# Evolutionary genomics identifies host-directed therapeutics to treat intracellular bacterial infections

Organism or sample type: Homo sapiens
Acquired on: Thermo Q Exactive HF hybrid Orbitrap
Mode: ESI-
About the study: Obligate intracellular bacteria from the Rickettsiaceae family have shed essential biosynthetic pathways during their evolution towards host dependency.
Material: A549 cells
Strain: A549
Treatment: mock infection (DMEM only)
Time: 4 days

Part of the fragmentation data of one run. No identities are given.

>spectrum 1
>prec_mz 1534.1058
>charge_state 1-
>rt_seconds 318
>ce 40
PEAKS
168.0424|5
224.0697|2
253.2174|100
253.2484|3
255.2334|32
281.2490|44
301.7824|3
716.5250|85
717.5223|3
742.5405|89
742.6954|2
743.5258|2
776.5425|3
802.5679|4

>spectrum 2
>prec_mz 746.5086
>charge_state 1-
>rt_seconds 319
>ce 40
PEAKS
59.0127|6
78.9577|100
87.0894|2
130.9191|2
140.0107|5
154.0022|2
163.0155|2
168.0441|2
196.0384|4
257.2263|11
265.2551|4
301.2172|73
301.7841|4
303.2333|25
377.2457|15
405.2775|27
423.2858|3
462.3019|10
621.3867|2
634.2821|3
659.5021|24
689.5615|7
746.5169|26

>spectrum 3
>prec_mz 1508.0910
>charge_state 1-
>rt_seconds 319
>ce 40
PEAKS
168.0425|3
253.2173|72
255.2330|37
480.3103|2
689.5614|3
716.5253|100
776.5416|5

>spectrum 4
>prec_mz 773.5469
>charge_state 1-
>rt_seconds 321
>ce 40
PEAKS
61.9872|10
78.9579|38
123.0942|3
168.0424|5
253.2168|100
255.2332|50
281.2506|5
301.7830|17
405.2788|6
406.2817|6
686.5255|12
716.5242|56

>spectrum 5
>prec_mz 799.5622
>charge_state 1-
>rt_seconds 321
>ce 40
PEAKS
78.9579|29
101.8852|9
150.8499|7
168.0421|11
225.2499|10
253.2175|97
255.2342|11
277.2175|8
279.2330|20
281.2483|100
283.2642|13
294.6839|10
301.8095|9
305.2470|18
484.8955|8
742.5391|72

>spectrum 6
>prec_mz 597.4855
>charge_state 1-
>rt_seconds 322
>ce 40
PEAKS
54.9847|3
61.9871|100
301.7940|16
367.1465|3
542.3424|3

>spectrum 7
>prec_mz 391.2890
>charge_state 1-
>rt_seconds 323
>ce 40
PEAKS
59.0126|100
126.0643|4
301.7989|6
346.2332|5

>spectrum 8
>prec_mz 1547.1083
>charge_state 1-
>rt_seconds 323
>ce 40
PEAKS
152.9949|57
153.9979|3
281.2489|33
282.2521|8
283.2644|100
284.2674|26
301.7969|17
417.2415|5
419.2589|11
420.2638|4
437.2670|4
438.2685|2
701.5132|42
702.5169|40
788.5452|46
789.5500|44
829.4667|2
1283.9633|2

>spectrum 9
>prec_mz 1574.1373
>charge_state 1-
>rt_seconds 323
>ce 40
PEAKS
168.0421|3
253.2174|39
255.2332|11
279.2328|16
281.2142|2
281.2490|40
301.7936|3
742.3846|3
742.5407|100

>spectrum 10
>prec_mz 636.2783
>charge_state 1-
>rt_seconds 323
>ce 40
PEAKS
89.0132|3
93.0265|3
301.7983|11
311.2958|100
312.9769|3
636.2787|38

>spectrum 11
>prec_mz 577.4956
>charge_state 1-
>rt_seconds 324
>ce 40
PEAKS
51.2121|80
52.1447|79
76.8200|100
86.1507|96
124.7513|93
170.2041|86
290.3546|94

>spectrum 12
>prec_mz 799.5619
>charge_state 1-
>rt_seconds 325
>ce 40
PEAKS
59.0129|17
70.0396|19
78.9580|32
253.0330|19
253.2172|97
255.2345|40
279.2334|41
281.2501|100
283.2638|54
301.7784|20
305.2482|74
499.5933|18
557.4447|21
709.4124|22
742.5359|70

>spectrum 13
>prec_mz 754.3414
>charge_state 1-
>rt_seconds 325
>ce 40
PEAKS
54.9982|6
59.0125|100
107.9249|6
300.2592|7
301.8046|13
467.0310|7
542.4642|6

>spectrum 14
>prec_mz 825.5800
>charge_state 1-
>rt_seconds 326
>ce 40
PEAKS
152.9945|45
211.1424|43
279.2346|100
281.2485|96
301.8004|51
465.4406|45
755.0698|43

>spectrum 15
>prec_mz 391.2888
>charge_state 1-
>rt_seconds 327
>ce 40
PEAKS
59.0125|100
159.1950|3
247.0288|3
301.8033|5

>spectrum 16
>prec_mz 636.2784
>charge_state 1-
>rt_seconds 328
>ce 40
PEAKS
301.7735|3
301.8134|2
311.2957|100
636.2773|40

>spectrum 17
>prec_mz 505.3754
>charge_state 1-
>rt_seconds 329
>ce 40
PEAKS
59.0126|100
301.7774|3
301.8116|2
445.3539|7

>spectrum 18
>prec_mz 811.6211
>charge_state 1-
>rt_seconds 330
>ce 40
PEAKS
59.0125|24
78.9577|17
152.9933|4
168.0427|4
241.2173|28
288.2925|100
301.7846|7
303.2311|8
312.0807|4
737.5813|44
751.5458|7

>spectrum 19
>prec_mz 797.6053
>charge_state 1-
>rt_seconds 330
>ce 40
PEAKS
64.9311|5
70.9666|5
78.9579|14
179.8016|6
241.2165|40
251.7938|6
288.2925|100
301.8032|9
737.5834|47

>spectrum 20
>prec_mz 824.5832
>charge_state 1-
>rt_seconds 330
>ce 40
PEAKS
59.0125|31
60.9457|5
78.9579|34
86.0257|5
131.0572|5
168.0423|5
301.7956|21
303.2330|100
464.3149|17
741.1233|6
750.5456|55

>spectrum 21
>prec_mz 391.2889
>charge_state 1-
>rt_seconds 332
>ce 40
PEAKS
54.2961|4
56.7122|3
59.0125|100
68.3406|3
91.0953|4

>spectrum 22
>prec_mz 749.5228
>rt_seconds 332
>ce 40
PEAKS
78.9581|89
284.2468|36
301.7770|100
328.2373|75
329.2390|71
749.5196|56

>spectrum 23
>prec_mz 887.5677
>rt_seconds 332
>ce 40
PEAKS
76.0125|9
78.9578|54
152.9951|16
205.1000|11
241.0132|21
283.2637|39
301.7993|53
305.2491|23
492.9958|12
555.1334|13
887.5707|100

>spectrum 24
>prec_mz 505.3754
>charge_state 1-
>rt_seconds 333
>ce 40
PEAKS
59.0125|100
301.7864|3
331.2658|3
445.3539|7

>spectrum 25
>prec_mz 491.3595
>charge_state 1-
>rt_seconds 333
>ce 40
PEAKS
59.0465|27
142.9711|28
160.9228|32
301.7666|41
301.8087|100
386.6986|36
443.7587|28

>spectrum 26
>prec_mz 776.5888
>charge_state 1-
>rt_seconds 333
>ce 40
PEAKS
59.0126|44
78.9578|47
152.9949|13
227.2009|100
253.2169|86
254.2196|4
255.2330|30
269.2501|4
281.2481|61
282.2517|42
283.2638|31
284.2678|15
301.8001|14
303.2324|4
328.7300|3
419.2585|7
466.3218|4
492.3495|6
689.5117|7
702.5450|92
716.5248|7

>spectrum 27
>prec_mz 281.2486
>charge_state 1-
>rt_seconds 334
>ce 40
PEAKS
224.0684|1
281.2486|100

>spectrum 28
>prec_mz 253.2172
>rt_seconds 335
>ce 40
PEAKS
141.1048|2
253.2173|100

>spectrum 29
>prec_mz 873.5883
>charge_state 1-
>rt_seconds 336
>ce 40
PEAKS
78.9578|73
96.9683|11
200.2354|9
232.2378|10
237.9688|10
241.0124|22
305.2491|35
405.2790|29
448.0654|11
685.0350|11
873.5908|100

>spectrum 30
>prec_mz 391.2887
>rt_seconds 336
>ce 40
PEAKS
59.0125|100
284.2802|4
295.7868|3
301.7733|8
301.8127|7
305.7699|4

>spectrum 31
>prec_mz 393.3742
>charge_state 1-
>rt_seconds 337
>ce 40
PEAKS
59.0125|1
78.0261|1
91.9792|1
143.8295|1
156.8266|1
219.0984|1
301.7943|4
346.7668|1
393.3738|100

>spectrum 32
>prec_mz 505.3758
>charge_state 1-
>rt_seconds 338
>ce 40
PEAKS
59.0126|100
301.8086|3
331.2646|2
445.3524|7

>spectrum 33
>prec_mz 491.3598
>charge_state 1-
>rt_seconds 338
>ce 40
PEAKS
206.1856|24
214.7938|25
301.7801|100
465.0119|26

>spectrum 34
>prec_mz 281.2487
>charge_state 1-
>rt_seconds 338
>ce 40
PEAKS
134.0892|1
281.2486|100

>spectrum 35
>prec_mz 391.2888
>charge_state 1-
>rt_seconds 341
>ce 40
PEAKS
58.2210|3
59.0125|100
110.7879|4
301.7976|6

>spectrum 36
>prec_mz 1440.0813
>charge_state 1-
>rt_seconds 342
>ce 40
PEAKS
140.0107|4
196.0378|5
239.2380|4
253.2164|2
259.2431|3
301.7959|7
303.1926|2
303.2333|60
418.2735|5
436.2824|10
672.5004|2
722.5146|100

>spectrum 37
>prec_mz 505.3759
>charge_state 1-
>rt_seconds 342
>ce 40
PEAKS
59.0126|100
301.7800|6
331.2681|3
445.3555|9

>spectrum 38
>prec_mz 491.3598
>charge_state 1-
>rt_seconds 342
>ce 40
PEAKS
76.9173|84
146.1785|90
162.1254|81
325.2654|90
433.8728|97
447.3521|91
461.7169|100

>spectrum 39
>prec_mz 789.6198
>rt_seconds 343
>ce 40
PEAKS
59.0127|3
78.9580|100
96.9685|6
152.9949|37
153.9986|2
168.0419|10
253.2175|10
254.2209|7
279.2340|4
281.2485|15
282.2522|11
283.2642|38
284.2678|30
417.2426|3
418.2438|3
419.2569|13
420.2603|12
437.2689|3
438.2711|4
701.5123|3
702.5180|37
715.5770|25
729.5654|11

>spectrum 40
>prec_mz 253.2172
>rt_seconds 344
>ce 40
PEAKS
89.0761|2
253.2172|100

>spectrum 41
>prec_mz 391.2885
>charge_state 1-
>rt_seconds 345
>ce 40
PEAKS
59.0126|100
158.9197|3
164.1314|3
295.9571|4
301.7786|12

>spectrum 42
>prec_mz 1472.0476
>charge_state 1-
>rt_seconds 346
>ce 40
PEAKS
140.0107|9
196.0373|7
239.2387|4
259.2424|8
285.2301|3
301.7888|13
303.2331|100
329.2498|8
413.7553|2
418.2754|5
436.2826|8
458.6636|2
462.2976|9
722.5138|75
748.5298|89

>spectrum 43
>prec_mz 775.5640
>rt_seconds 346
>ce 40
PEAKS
78.9579|100
168.0423|13
172.0639|3
253.2169|5
255.2330|34
281.2493|4
282.2545|3
301.8025|4
338.3416|3
405.2781|15
406.2799|12
441.6677|3
530.0305|3
688.5377|13
715.5737|35
718.5378|15
775.5607|3

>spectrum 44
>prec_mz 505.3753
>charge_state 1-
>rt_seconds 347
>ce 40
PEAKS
59.0125|100
301.7846|6
445.3516|8

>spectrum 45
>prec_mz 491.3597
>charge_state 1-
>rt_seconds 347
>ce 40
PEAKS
53.0694|41
63.0773|47
260.7676|45
301.7901|100
332.9279|52

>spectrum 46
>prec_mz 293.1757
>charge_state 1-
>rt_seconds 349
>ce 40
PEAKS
51.0423|6
71.0125|7
78.1100|5
96.9591|19
136.0884|29
192.1154|31
193.1589|54
205.1232|8
220.1464|50
221.1544|100
236.1054|69
249.1865|19
293.1771|41

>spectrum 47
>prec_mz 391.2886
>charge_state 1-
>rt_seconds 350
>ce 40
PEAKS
54.0162|4
59.0126|100
105.8916|5
301.7838|39
359.8760|4

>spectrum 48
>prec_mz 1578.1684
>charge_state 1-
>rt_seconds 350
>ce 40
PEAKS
168.0426|3
224.0684|2
255.2329|44
281.2486|69
301.8016|2
744.5565|100
818.5908|3

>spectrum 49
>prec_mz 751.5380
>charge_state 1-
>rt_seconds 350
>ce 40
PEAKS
59.0126|18
78.9578|65
189.8151|12
214.2545|13
241.2159|13
283.7575|13
301.8128|12
303.2326|72
304.2371|100
305.2397|59
306.2386|19
751.5406|60

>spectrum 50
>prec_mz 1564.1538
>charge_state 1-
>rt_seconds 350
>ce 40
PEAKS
168.0427|3
255.2328|38
281.2485|64
744.5559|100
745.5502|3
804.5740|5

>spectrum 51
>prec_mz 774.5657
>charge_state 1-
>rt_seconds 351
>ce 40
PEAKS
78.9578|100
140.0110|3
152.9950|4
253.2167|4
267.2331|2
281.2475|4
283.2645|3
285.2596|2
301.7880|4
327.2351|2
329.2485|47
329.2927|2
331.2635|2
377.2474|7
405.2775|57
423.2877|5
444.2837|3
462.2997|7
687.5342|33
